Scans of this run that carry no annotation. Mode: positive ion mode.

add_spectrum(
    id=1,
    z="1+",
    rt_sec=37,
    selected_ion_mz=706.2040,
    data={
    105.018: 3,
    115.039: 22,
    133.049: 3,
    143.034: 16,
    145.049: 78,
    171.029: 10,
    187.060: 2,
    189.039: 15,
    201.039: 100,
    202.043: 3,
    211.060: 7,
    219.050: 11,
    229.071: 23,
    245.076: 3,
    247.081: 11,
    315.071: 59,
    316.074: 4,
    333.081: 54,
    334.085: 5,
    488.163: 3
}
)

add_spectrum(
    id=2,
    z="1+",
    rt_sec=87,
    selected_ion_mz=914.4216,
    data={
    129.102: 17,
    230.114: 100,
    272.124: 16,
    285.156: 20,
    297.155: 41,
    301.151: 62,
    325.150: 48,
    343.161: 32,
    396.188: 42,
    414.199: 19,
    439.192: 17,
    497.199: 20,
    515.210: 30,
    568.235: 41,
    586.245: 42,
    586.285: 20,
    596.268: 20,
    614.276: 16,
    640.293: 23,
    657.320: 34,
    667.304: 58,
    685.315: 41
}
)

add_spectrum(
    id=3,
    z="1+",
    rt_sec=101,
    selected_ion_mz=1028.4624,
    data={
    129.102: 14,
    186.123: 20,
    214.118: 21,
    230.113: 100,
    297.155: 25,
    301.150: 50,
    325.150: 25,
    386.166: 13,
    440.178: 13,
    497.197: 22,
    525.191: 14,
    586.246: 19,
    612.224: 27,
    693.285: 33,
    710.308: 20,
    711.296: 41,
    728.319: 19,
    754.334: 15,
    764.320: 18,
    781.344: 26,
    782.332: 62,
    799.359: 41
}
)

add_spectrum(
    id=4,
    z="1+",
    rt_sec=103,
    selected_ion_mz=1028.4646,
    data={
    141.102: 15,
    186.123: 13,
    214.118: 19,
    230.114: 100,
    297.156: 16,
    301.150: 49,
    325.150: 21,
    382.171: 14,
    396.188: 13,
    440.177: 18,
    497.199: 25,
    511.212: 13,
    594.215: 21,
    612.226: 27,
    693.281: 26,
    711.296: 56,
    728.321: 31,
    754.332: 16,
    764.318: 30,
    781.345: 23,
    782.330: 61,
    799.357: 33
}
)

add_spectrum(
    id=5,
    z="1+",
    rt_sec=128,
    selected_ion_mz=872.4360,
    data={
    171.113: 19,
    187.107: 39,
    199.107: 23,
    244.129: 29,
    282.108: 19,
    288.155: 25,
    300.119: 88,
    383.156: 25,
    385.208: 25,
    401.167: 59,
    413.203: 47,
    484.239: 42,
    486.256: 32,
    496.240: 32,
    514.251: 38,
    567.277: 100,
    585.287: 45,
    624.297: 20,
    630.324: 24,
    650.315: 62,
    668.324: 68,
    686.335: 40
}
)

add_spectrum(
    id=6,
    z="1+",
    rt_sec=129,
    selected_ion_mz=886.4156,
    data={
    195.113: 7,
    227.103: 8,
    243.134: 4,
    244.128: 6,
    245.113: 10,
    296.124: 8,
    296.161: 4,
    302.135: 11,
    324.155: 29,
    340.186: 5,
    393.176: 4,
    409.244: 6,
    437.239: 20,
    472.203: 5,
    522.218: 7,
    534.255: 5,
    551.282: 11,
    573.289: 6,
    635.304: 6,
    653.313: 16,
    670.340: 100,
    671.343: 19
}
)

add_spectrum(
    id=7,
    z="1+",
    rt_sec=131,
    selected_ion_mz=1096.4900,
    data={
    132.102: 28,
    229.155: 43,
    241.082: 29,
    243.109: 41,
    258.108: 24,
    337.114: 22,
    339.203: 41,
    351.130: 19,
    354.141: 27,
    355.125: 21,
    368.156: 24,
    369.140: 67,
    372.151: 19,
    386.167: 17,
    465.172: 21,
    466.156: 26,
    483.183: 63,
    500.209: 31,
    594.215: 38,
    611.242: 100,
    723.257: 36,
    740.284: 70
}
)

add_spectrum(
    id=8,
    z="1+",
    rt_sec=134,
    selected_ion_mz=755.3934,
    data={
    187.108: 30,
    213.087: 33,
    230.113: 10,
    268.165: 11,
    284.124: 83,
    300.192: 9,
    349.150: 9,
    355.161: 20,
    367.161: 100,
    385.172: 13,
    423.224: 9,
    438.198: 67,
    439.201: 9,
    456.208: 37,
    462.233: 9,
    480.245: 26,
    506.261: 17,
    523.287: 31,
    541.297: 44,
    551.282: 77,
    552.285: 12,
    569.293: 36
}
)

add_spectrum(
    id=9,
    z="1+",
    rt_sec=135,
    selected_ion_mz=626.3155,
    data={
    116.071: 12,
    169.097: 9,
    185.092: 13,
    186.087: 11,
    200.139: 12,
    213.087: 18,
    228.134: 19,
    251.114: 8,
    266.113: 15,
    283.140: 22,
    284.124: 30,
    353.145: 9,
    380.157: 9,
    381.140: 22,
    396.224: 31,
    398.167: 100,
    399.171: 8,
    466.229: 15,
    483.256: 21,
    494.225: 17,
    511.251: 75,
    512.255: 11
}
)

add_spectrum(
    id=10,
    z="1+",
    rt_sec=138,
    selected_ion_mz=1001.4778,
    data={
    187.108: 35,
    282.108: 32,
    288.155: 19,
    300.119: 100,
    341.182: 16,
    385.208: 21,
    401.166: 11,
    413.203: 45,
    456.246: 11,
    466.229: 11,
    484.240: 47,
    494.188: 30,
    496.241: 12,
    512.199: 26,
    567.277: 55,
    585.288: 35,
    625.283: 27,
    696.320: 39,
    714.330: 28,
    779.358: 21,
    797.367: 46,
    815.378: 24
}
)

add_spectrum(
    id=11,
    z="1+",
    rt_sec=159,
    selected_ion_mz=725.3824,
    data={
    116.071: 13,
    186.124: 9,
    212.103: 56,
    213.087: 20,
    214.119: 12,
    311.171: 63,
    327.130: 62,
    396.261: 8,
    398.203: 49,
    408.188: 9,
    424.255: 15,
    426.198: 100,
    427.202: 10,
    452.214: 8,
    494.260: 11,
    497.235: 11,
    522.255: 9,
    539.282: 68,
    540.286: 12,
    593.293: 9,
    610.320: 59,
    611.323: 12
}
)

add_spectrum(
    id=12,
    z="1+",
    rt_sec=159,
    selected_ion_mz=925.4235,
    data={
    155.081: 5,
    186.087: 6,
    197.128: 5,
    213.123: 10,
    225.123: 7,
    240.098: 12,
    257.160: 3,
    258.108: 9,
    288.119: 33,
    298.103: 12,
    315.130: 13,
    354.164: 8,
    371.192: 6,
    381.213: 4,
    464.214: 6,
    482.224: 18,
    521.235: 5,
    522.217: 5,
    539.246: 100,
    540.249: 14,
    610.319: 3,
    712.340: 4
}
)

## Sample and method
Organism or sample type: Streptomyces sp.
Mass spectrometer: Q Exactive
Preparation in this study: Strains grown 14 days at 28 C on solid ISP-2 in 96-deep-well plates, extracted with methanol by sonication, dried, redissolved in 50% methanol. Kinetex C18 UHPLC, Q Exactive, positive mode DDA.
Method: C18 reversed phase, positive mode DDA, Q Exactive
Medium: ISP-2 agar
Extract: methanol
Time: 14 days
Material: culture extract
Title: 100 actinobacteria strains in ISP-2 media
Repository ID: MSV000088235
